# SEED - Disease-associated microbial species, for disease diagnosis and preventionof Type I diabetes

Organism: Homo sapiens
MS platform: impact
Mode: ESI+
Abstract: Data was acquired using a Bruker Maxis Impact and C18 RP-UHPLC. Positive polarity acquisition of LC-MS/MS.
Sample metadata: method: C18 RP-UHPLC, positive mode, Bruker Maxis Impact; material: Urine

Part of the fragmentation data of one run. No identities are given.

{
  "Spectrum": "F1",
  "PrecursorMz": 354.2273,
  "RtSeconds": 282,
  "masses": [101.0572, 105.0322, 109.0984, 145.0961, 170.1163, 178.9988, 180.0978, 185.0435, 197.0079, 203.0572, 205.0730, 215.0190, 233.0685, 267.0519, 269.1017, 273.1002, 283.1201, 285.0581, 287.1064, 289.2220, 295.0434, 301.1307, 307.2318, 308.2421, 334.2334, 335.2602, 351.1756, 352.2093, 354.2292],
  "heights": [10, 11, 10, 10, 13, 14, 10, 18, 17, 13, 10, 59, 10, 15, 15, 15, 20, 25, 13, 32, 11, 9, 37, 15, 10, 12, 17, 51, 100]
}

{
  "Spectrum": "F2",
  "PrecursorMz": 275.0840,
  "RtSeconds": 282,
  "masses": [84.9582, 93.0684, 95.0839, 105.0321, 107.0836, 117.0693, 131.0840, 157.0819, 178.9962, 197.0064, 198.9269, 201.0407, 215.0191, 216.9403, 233.9626, 234.9477, 235.9496, 236.9480, 247.0784, 252.9580, 253.9569, 275.0865],
  "heights": [5, 8, 8, 12, 6, 6, 5, 6, 5, 8, 9, 5, 7, 13, 4, 100, 12, 5, 6, 25, 5, 9]
}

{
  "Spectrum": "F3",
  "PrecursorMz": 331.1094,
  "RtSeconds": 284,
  "masses": [81.0683, 93.0686, 95.0842, 105.0320, 106.0350, 109.0725, 119.0840, 123.0773, 125.0970, 133.0991, 149.0571, 149.1309, 150.0611, 157.1016, 163.1084, 165.1355, 175.0668, 197.0057, 215.0224, 231.0889, 237.0879, 239.0924, 247.0806, 261.1027, 269.1015, 287.1160, 301.1244, 331.1099],
  "heights": [6, 4, 6, 31, 3, 3, 6, 3, 4, 4, 72, 5, 11, 3, 3, 12, 3, 5, 5, 3, 3, 4, 3, 3, 3, 4, 4, 100]
}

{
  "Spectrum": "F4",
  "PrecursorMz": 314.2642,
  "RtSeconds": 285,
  "masses": [105.0318, 128.1414, 149.0574, 150.0603],
  "heights": [44, 45, 100, 9]
}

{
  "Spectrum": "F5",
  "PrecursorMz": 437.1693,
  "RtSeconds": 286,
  "masses": [175.1086, 235.1289, 377.1499, 435.1546, 435.2289, 435.2630, 437.1633],
  "heights": [7, 12, 11, 100, 5, 7, 6]
}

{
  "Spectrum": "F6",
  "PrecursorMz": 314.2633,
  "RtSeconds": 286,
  "masses": [105.0316, 128.1408, 149.0572, 150.0607, 245.0662, 263.0750],
  "heights": [42, 12, 100, 15, 6, 5]
}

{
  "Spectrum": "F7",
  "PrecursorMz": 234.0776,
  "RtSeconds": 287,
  "masses": [95.0485, 97.0990, 105.0324, 106.0344, 130.9978, 153.0165, 155.0361, 157.0131, 158.9290, 160.1095, 160.9867, 163.0247, 165.0170, 171.0299, 173.0481, 175.0273, 175.1307, 176.1410, 178.9966, 180.0011, 181.0334, 183.0294, 189.0403, 197.0094, 197.0463, 199.0612, 201.0388, 203.0542, 207.0510, 209.0439, 215.0182, 215.0571, 217.0718, 227.0547, 228.0617, 232.2023],
  "heights": [10, 9, 37, 9, 10, 20, 15, 10, 9, 15, 11, 9, 9, 64, 9, 10, 16, 14, 30, 9, 9, 14, 100, 29, 11, 19, 18, 13, 15, 44, 44, 14, 21, 100, 10, 78]
}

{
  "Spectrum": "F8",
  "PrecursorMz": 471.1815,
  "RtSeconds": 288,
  "masses": [227.0558, 233.0735, 245.0643, 246.0678, 259.0868, 261.1053, 262.1083, 263.0748, 281.0868, 283.0786, 301.0912, 319.1026, 471.1803],
  "heights": [11, 24, 28, 5, 12, 100, 16, 38, 4, 5, 30, 14, 25]
}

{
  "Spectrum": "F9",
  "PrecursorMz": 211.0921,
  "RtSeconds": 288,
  "masses": [77.0375, 84.9577, 95.0466, 105.0314, 106.0354, 149.0571, 169.0742, 193.0732],
  "heights": [6, 5, 5, 100, 7, 47, 14, 8]
}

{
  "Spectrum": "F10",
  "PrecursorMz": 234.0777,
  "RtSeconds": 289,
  "masses": [79.0525, 91.0524, 95.0464, 105.0328, 107.0832, 112.9889, 123.0101, 130.9984, 149.0069, 153.0198, 157.0140, 160.1092, 165.0186, 171.0304, 173.0489, 175.0244, 178.9998, 183.0299, 183.0618, 185.0462, 189.0397, 193.0326, 197.0096, 197.0458, 198.9269, 199.0613, 201.0409, 203.0625, 207.0516, 209.0423, 215.0191, 215.0530, 217.0718, 227.0561, 231.0497, 232.2014],
  "heights": [9, 7, 8, 23, 11, 8, 8, 11, 13, 55, 11, 11, 11, 56, 7, 11, 12, 19, 7, 8, 79, 11, 20, 9, 8, 7, 21, 8, 23, 32, 26, 12, 12, 100, 8, 19]
}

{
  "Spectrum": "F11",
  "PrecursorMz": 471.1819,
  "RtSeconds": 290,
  "masses": [209.0480, 227.0560, 227.1257, 233.0740, 234.0776, 245.0648, 245.1354, 246.0691, 259.0819, 261.1050, 262.1086, 263.0754, 264.0786, 281.0831, 283.0812, 301.0904, 302.0944, 319.1002, 320.1038, 429.2513, 471.1813],
  "heights": [5, 22, 9, 28, 5, 68, 6, 5, 7, 100, 24, 81, 12, 6, 14, 68, 9, 31, 5, 4, 83]
}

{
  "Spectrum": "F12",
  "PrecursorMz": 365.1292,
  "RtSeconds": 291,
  "masses": [95.0546, 105.0320, 105.0653, 134.0935, 145.0978, 152.1060, 180.1394, 181.1676, 197.0092, 215.0182, 217.0710, 233.0691, 243.0959, 247.0816, 250.2138, 260.1947, 263.0789, 265.1361, 278.2077, 293.1480, 295.0812, 296.2168, 305.1661, 306.2305, 346.2663, 347.2642, 348.2487, 349.2029, 349.2519, 363.1719, 363.2051, 365.1296],
  "heights": [4, 5, 4, 4, 4, 4, 4, 4, 7, 16, 5, 4, 4, 5, 9, 5, 6, 5, 29, 4, 5, 6, 5, 4, 5, 5, 7, 5, 5, 15, 15, 100]
}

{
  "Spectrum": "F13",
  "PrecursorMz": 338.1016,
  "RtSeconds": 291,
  "masses": [121.0691, 133.0264, 149.0590, 160.9892, 165.0803, 178.9959, 180.1031, 191.0637, 197.0086, 215.0177, 245.0645, 247.0747, 256.1276, 258.9633, 263.0763, 267.0560, 285.0580, 294.9111, 312.9188, 318.2349, 321.2490, 335.1771, 336.1838, 336.2490, 338.0994],
  "heights": [13, 11, 11, 11, 10, 19, 10, 10, 19, 25, 19, 11, 11, 9, 16, 17, 16, 14, 15, 13, 12, 15, 23, 32, 100]
}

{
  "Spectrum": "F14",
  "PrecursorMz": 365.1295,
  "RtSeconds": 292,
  "masses": [105.0316, 107.0816, 131.0867, 135.1143, 163.0769, 166.1235, 178.9998, 179.1029, 215.0166, 247.0851, 250.2125, 278.2089, 279.2086, 285.0585, 285.0960, 290.1978, 296.2184, 306.2385, 330.2366, 346.2681, 347.2675, 348.2473, 349.1970, 349.2843, 363.2063, 365.1299],
  "heights": [5, 4, 4, 6, 4, 3, 4, 3, 8, 5, 13, 24, 12, 5, 6, 4, 4, 5, 4, 9, 6, 9, 3, 4, 11, 100]
}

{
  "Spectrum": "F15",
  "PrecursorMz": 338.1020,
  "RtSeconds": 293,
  "masses": [95.0843, 97.1000, 105.0326, 123.0795, 133.0622, 140.1056, 156.1722, 158.1144, 175.1462, 178.9994, 184.1299, 197.0106, 197.0399, 211.0958, 214.9890, 215.0181, 220.1292, 231.1344, 241.0722, 245.0650, 258.9583, 267.1584, 273.1349, 276.9039, 291.1495, 294.9160, 318.2355, 336.1759, 336.2454, 338.1014],
  "heights": [9, 9, 18, 14, 12, 9, 14, 10, 9, 11, 15, 12, 12, 9, 9, 24, 9, 13, 10, 18, 16, 11, 10, 12, 13, 12, 59, 14, 50, 100]
}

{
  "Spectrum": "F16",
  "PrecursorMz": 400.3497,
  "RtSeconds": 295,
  "masses": [93.0679, 105.0321, 142.1571, 145.0999, 149.0574, 153.0859, 163.0730, 178.9975, 180.0973, 197.0072, 211.0901, 213.0560, 215.0177, 226.2126, 243.0771, 261.1026, 263.0759, 267.0478, 271.1130, 289.1329, 338.1035, 351.1789, 398.3228, 400.3505],
  "heights": [2, 7, 2, 2, 5, 2, 4, 2, 2, 4, 2, 2, 5, 2, 2, 2, 2, 2, 2, 2, 2, 2, 7, 100]
}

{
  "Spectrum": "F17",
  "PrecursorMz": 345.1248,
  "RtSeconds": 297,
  "masses": [105.0314, 106.0356, 109.0990, 121.0638, 131.0838, 133.0990, 135.0424, 139.1071, 149.0574, 149.0943, 151.0741, 153.0858, 163.0721, 164.0731, 165.1269, 170.1869, 178.9986, 179.0686, 193.1164, 200.1614, 211.1270, 215.0199, 247.0784, 328.1850, 343.2373, 345.1251],
  "heights": [100, 7, 4, 6, 7, 5, 10, 4, 16, 5, 5, 5, 92, 7, 5, 6, 7, 17, 5, 11, 7, 9, 4, 4, 7, 33]
}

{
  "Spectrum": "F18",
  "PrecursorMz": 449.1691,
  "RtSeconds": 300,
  "masses": [109.0991, 121.0953, 125.0939, 137.0577, 139.0467, 139.1109, 142.1540, 145.0976, 149.0555, 154.1206, 159.1169, 171.0986, 172.1285, 189.1076, 193.1152, 209.0785, 215.0138, 227.1218, 229.0559, 233.0765, 241.1401, 245.1357, 263.1786, 307.1472, 323.2314, 333.0883, 334.0923, 341.2390, 345.1842, 351.2060, 446.2899, 447.1836, 447.2256, 447.2691, 447.3510, 449.1685],
  "heights": [1, 1, 1, 2, 1, 2, 1, 1, 1, 2, 1, 1, 5, 1, 2, 1, 1, 1, 1, 4, 1, 1, 1, 1, 1, 18, 5, 2, 1, 1, 1, 1, 2, 7, 1, 100]
}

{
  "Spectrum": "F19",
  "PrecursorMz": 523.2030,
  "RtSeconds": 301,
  "masses": [117.0669, 129.0652, 137.0542, 143.0816, 144.0889, 145.0997, 157.0975, 159.1153, 163.1080, 180.0990, 183.1148, 201.1250, 202.1273, 207.1088, 211.1424, 223.1063, 261.1057, 261.1402, 262.1071, 267.1530, 283.1244, 337.1048, 343.1497, 344.1516, 365.1288, 367.1706, 381.1508, 403.1688, 404.1698, 463.1814, 464.1899, 520.2898, 520.3446, 521.2544, 521.3326, 523.2059],
  "heights": [11, 6, 6, 8, 7, 8, 9, 7, 5, 9, 8, 29, 7, 8, 7, 11, 35, 6, 31, 7, 8, 11, 13, 7, 7, 7, 6, 34, 9, 72, 17, 18, 27, 12, 69, 100]
}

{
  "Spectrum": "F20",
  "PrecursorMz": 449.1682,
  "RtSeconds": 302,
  "masses": [93.0686, 95.0845, 107.0823, 109.0979, 121.0983, 125.0935, 133.0615, 137.0583, 139.1111, 142.1566, 147.1137, 149.0575, 156.1009, 202.1039, 203.1282, 227.1240, 233.0734, 234.0818, 245.1296, 247.0796, 261.1074, 267.1593, 271.2008, 309.2486, 323.2306, 333.0882, 334.0930, 341.2398, 351.2100, 355.2613, 429.2725, 431.3004, 447.1878, 447.2300, 447.2756, 449.1685],
  "heights": [1, 1, 1, 1, 1, 2, 5, 1, 2, 8, 1, 1, 1, 1, 1, 1, 3, 1, 1, 1, 1, 1, 1, 1, 2, 23, 4, 1, 2, 1, 1, 1, 2, 4, 7, 100]
}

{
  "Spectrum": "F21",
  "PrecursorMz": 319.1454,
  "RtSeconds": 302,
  "masses": [105.0329, 107.0466, 149.0574, 150.0614, 151.0984, 178.9957, 185.0427, 197.0069, 197.1087, 213.0793, 215.0197, 215.1078, 217.0700, 235.0814, 245.0702, 251.0762, 261.1051, 266.9495, 303.2433, 319.1464],
  "heights": [8, 4, 9, 6, 4, 4, 4, 5, 23, 4, 16, 4, 4, 4, 3, 3, 5, 4, 5, 100]
}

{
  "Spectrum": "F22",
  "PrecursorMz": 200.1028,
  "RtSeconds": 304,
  "masses": [81.0310, 106.0624, 107.0703, 108.0412, 109.0502, 110.0512, 120.9515, 125.0027, 156.9700, 158.9667, 174.9801, 176.9768, 185.0830, 194.9860, 200.1027],
  "heights": [6, 9, 12, 16, 100, 4, 4, 4, 11, 11, 28, 34, 6, 21, 28]
}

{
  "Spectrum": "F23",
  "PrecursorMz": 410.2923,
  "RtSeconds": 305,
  "masses": [114.0636, 115.0669, 119.0844, 133.0979, 149.0573, 159.1123, 245.0643, 247.0825, 263.0755, 264.0799, 281.0849, 295.2208, 349.1591, 367.1437, 391.2906, 392.2795, 407.2423, 408.2360, 408.3016, 410.2924],
  "heights": [100, 6, 5, 6, 4, 4, 4, 4, 22, 8, 5, 26, 6, 7, 6, 5, 5, 7, 11, 22]
}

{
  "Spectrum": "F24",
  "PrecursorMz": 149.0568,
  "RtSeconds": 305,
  "masses": [77.0369, 95.0477, 105.0314, 106.0359, 149.0579],
  "heights": [25, 35, 100, 5, 13]
}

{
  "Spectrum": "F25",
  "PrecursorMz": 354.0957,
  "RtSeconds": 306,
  "masses": [95.0827, 105.0314, 107.0472, 117.0675, 121.0993, 125.0949, 159.1143, 161.1302, 173.1288, 197.0086, 215.0183, 217.0713, 231.0884, 267.0484, 285.0560, 295.0426, 335.1807, 335.2626, 351.2080, 352.2179, 354.0977],
  "heights": [9, 9, 8, 8, 11, 11, 7, 9, 7, 23, 30, 13, 7, 13, 14, 11, 17, 13, 20, 20, 100]
}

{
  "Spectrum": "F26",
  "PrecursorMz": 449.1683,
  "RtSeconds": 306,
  "masses": [95.0822, 105.0299, 121.0997, 125.0938, 133.0612, 137.0577, 139.1100, 140.1035, 149.0205, 149.0570, 150.0612, 158.1140, 159.1154, 171.0965, 193.0431, 193.0812, 203.1226, 227.1200, 229.0628, 241.1389, 245.1333, 248.2334, 259.1522, 327.1367, 429.2359, 446.2450, 446.3097, 447.2598, 447.3515, 449.1678],
  "heights": [5, 14, 5, 7, 7, 8, 7, 11, 26, 78, 7, 19, 4, 4, 4, 6, 4, 6, 23, 13, 5, 10, 8, 18, 6, 4, 5, 14, 5, 100]
}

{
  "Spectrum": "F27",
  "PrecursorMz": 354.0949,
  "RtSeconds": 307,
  "masses": [79.0523, 105.0282, 107.0834, 149.0553, 160.9882, 161.0907, 179.0007, 197.0089, 207.0935, 211.0639, 215.0193, 227.0573, 230.9322, 231.0928, 233.0671, 267.0516, 285.0591, 285.1811, 295.0533, 317.2530, 335.1434, 335.1800, 335.2655, 351.2049, 352.2077, 354.0952],
  "heights": [7, 13, 10, 9, 10, 8, 9, 8, 7, 11, 24, 9, 7, 7, 7, 8, 14, 9, 7, 7, 11, 16, 8, 20, 19, 100]
}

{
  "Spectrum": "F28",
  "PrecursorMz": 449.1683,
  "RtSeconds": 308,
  "masses": [105.0299, 149.0202, 149.0564, 150.0598, 152.0524, 158.1149, 193.0773, 227.1257, 229.0634, 327.1351, 328.1363, 446.3121, 447.2282, 447.2641, 449.1693],
  "heights": [12, 24, 86, 8, 4, 4, 4, 4, 17, 21, 4, 7, 10, 15, 100]
}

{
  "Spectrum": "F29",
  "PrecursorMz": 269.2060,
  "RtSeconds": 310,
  "masses": [81.0682, 95.0795, 105.0325, 107.0845, 125.0938, 133.0988, 149.0133, 149.0525, 170.0762, 195.0109, 197.0074, 201.0796, 203.0611, 215.0186, 219.0806, 221.1965, 227.0518, 237.0992, 243.0486, 245.0676, 249.1418, 255.1022, 267.1512],
  "heights": [11, 6, 18, 6, 7, 8, 6, 10, 6, 5, 7, 6, 8, 22, 5, 7, 6, 25, 5, 5, 16, 6, 100]
}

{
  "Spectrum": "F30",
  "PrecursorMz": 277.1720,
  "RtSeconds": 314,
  "masses": [81.0672, 93.0670, 95.0838, 105.0326, 107.0856, 121.0989, 133.0988, 145.0997, 147.1165, 149.0212, 159.1112, 161.1299, 176.9348, 178.9977, 181.0339, 197.0149, 197.0442, 207.0529, 209.1131, 215.0199, 217.0673, 234.9480, 235.9483, 252.9541, 274.2689, 275.1584, 275.2726, 277.1719],
  "heights": [5, 8, 4, 6, 8, 5, 4, 4, 4, 5, 4, 3, 4, 4, 3, 5, 4, 5, 4, 6, 4, 44, 6, 20, 5, 4, 11, 100]
}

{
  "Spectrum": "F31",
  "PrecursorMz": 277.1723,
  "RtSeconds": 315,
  "masses": [79.0524, 81.0688, 91.0508, 93.0713, 95.0838, 97.0663, 105.0320, 107.0829, 119.0836, 121.0975, 135.0784, 147.1151, 149.1297, 158.9240, 176.9318, 189.0395, 198.9258, 199.0394, 215.0178, 216.9343, 217.0761, 219.0515, 225.1261, 229.0706, 234.9459, 235.9467, 236.9458, 245.0587, 252.9572, 256.2583, 257.2591, 263.0697, 265.1039, 274.2700, 275.2726, 277.1721],
  "heights": [2, 2, 3, 2, 4, 2, 2, 6, 3, 2, 2, 4, 3, 2, 2, 2, 2, 2, 4, 3, 3, 2, 2, 2, 16, 3, 2, 2, 10, 2, 2, 2, 2, 3, 14, 100]
}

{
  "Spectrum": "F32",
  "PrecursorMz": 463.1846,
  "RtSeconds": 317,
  "masses": [93.0666, 97.0986, 125.0927, 133.0975, 142.1571, 145.0993, 149.0546, 167.0761, 170.1150, 180.1006, 181.0827, 215.0214, 223.1235, 233.0727, 245.0717, 251.1212, 251.1729, 261.1053, 271.1098, 341.1684, 347.1045, 348.1036, 348.1744, 348.2077, 353.1603, 369.1891, 415.1474, 419.1619, 444.2926, 460.2314, 460.2860, 460.3294, 461.2052, 461.2437, 461.2831, 463.1836],
  "heights": [1, 1, 1, 1, 1, 1, 1, 1, 4, 1, 1, 1, 1, 7, 2, 1, 1, 3, 1, 1, 11, 2, 1, 1, 1, 1, 1, 1, 1, 1, 2, 1, 3, 4, 6, 100]
}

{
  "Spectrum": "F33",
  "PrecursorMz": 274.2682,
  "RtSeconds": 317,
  "masses": [81.0672, 88.0735, 93.0695, 105.0668, 107.0811, 143.0340, 147.1103, 149.0245, 173.1285, 198.9285, 206.1085, 207.1029, 215.0216, 224.1205, 234.9492, 252.9550, 253.9633, 256.2561, 272.2324, 274.2697],
  "heights": [9, 8, 12, 11, 14, 8, 8, 8, 7, 11, 10, 8, 11, 8, 65, 35, 10, 10, 31, 100]
}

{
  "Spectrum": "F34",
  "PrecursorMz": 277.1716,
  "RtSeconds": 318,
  "masses": [79.0503, 81.0684, 91.0523, 93.0672, 95.0812, 105.0304, 105.0684, 107.0821, 109.0989, 119.0841, 121.1001, 131.0821, 133.1007, 135.1126, 145.1001, 147.1153, 153.0674, 159.1151, 161.1319, 175.0206, 176.9361, 198.9260, 215.0566, 216.9354, 217.0692, 224.1231, 225.1281, 229.0702, 234.9466, 235.9471, 236.9498, 243.0875, 252.9547, 275.2061, 275.2537, 277.1717],
  "heights": [1, 1, 2, 2, 2, 1, 2, 3, 2, 2, 1, 2, 2, 3, 1, 1, 1, 1, 2, 1, 1, 1, 1, 1, 1, 2, 2, 1, 12, 1, 1, 2, 3, 2, 1, 100]
}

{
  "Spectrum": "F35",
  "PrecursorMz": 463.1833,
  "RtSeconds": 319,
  "masses": [95.0824, 105.0302, 109.0991, 125.0907, 149.0566, 149.0934, 159.1165, 233.0729, 234.0775, 243.0749, 245.0747, 261.1034, 263.0767, 271.1105, 347.1019, 348.1062, 446.3178, 460.2580, 460.3284, 461.1862, 461.2472, 461.2776, 463.1833],
  "heights": [1, 1, 1, 1, 1, 1, 1, 5, 2, 1, 1, 2, 1, 1, 18, 4, 1, 1, 1, 1, 3, 4, 100]
}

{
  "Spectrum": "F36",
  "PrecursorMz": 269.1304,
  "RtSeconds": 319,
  "masses": [79.0536, 91.0516, 105.0317, 146.9974, 149.0559, 149.1284, 153.0102, 159.1108, 178.9974, 197.0061, 215.0177, 221.1322, 227.0561, 246.1470, 249.1404, 267.1511, 269.1338],
  "heights": [10, 5, 16, 5, 13, 5, 5, 6, 8, 6, 13, 5, 5, 6, 14, 100, 7]
}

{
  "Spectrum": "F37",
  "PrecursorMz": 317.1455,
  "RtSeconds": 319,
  "masses": [105.0311, 149.0566, 150.0598, 180.0981, 240.0483, 242.0647],
  "heights": [35, 100, 9, 19, 5, 6]
}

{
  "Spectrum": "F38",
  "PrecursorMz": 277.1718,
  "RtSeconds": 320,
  "masses": [79.0536, 81.0671, 93.0679, 95.0826, 105.0304, 105.0654, 107.0829, 109.0987, 117.0677, 119.0827, 121.0979, 133.0992, 135.1156, 145.0975, 147.1138, 161.0649, 161.1291, 175.1047, 176.9332, 182.1102, 189.0393, 198.9299, 203.0557, 215.0159, 216.9357, 224.1226, 225.1281, 231.0893, 234.9473, 235.9465, 236.9467, 252.9549, 271.1187, 275.1549, 275.2068, 277.1718],
  "heights": [2, 2, 2, 4, 2, 1, 3, 3, 1, 3, 2, 3, 2, 3, 2, 1, 2, 1, 1, 2, 1, 2, 2, 3, 2, 1, 2, 1, 14, 2, 2, 4, 2, 1, 2, 100]
}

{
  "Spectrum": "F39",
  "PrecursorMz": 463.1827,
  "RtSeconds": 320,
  "masses": [83.0827, 180.0983, 227.1276, 233.0728, 243.0800, 261.1047, 271.1091, 341.1496, 347.1030, 348.1067, 349.1040, 349.1383, 367.1496, 460.2791, 460.3254, 461.2023, 461.2752, 463.1831],
  "heights": [1, 6, 1, 4, 3, 1, 1, 1, 17, 4, 1, 2, 2, 1, 2, 1, 5, 100]
}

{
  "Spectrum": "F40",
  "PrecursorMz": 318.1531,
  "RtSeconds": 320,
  "masses": [121.0850, 138.0890, 149.0567, 150.0597, 180.0987, 181.1009, 206.0444, 222.0398, 224.0547, 240.0480, 242.0654, 243.0688],
  "heights": [5, 7, 9, 6, 100, 8, 18, 4, 32, 6, 46, 5]
}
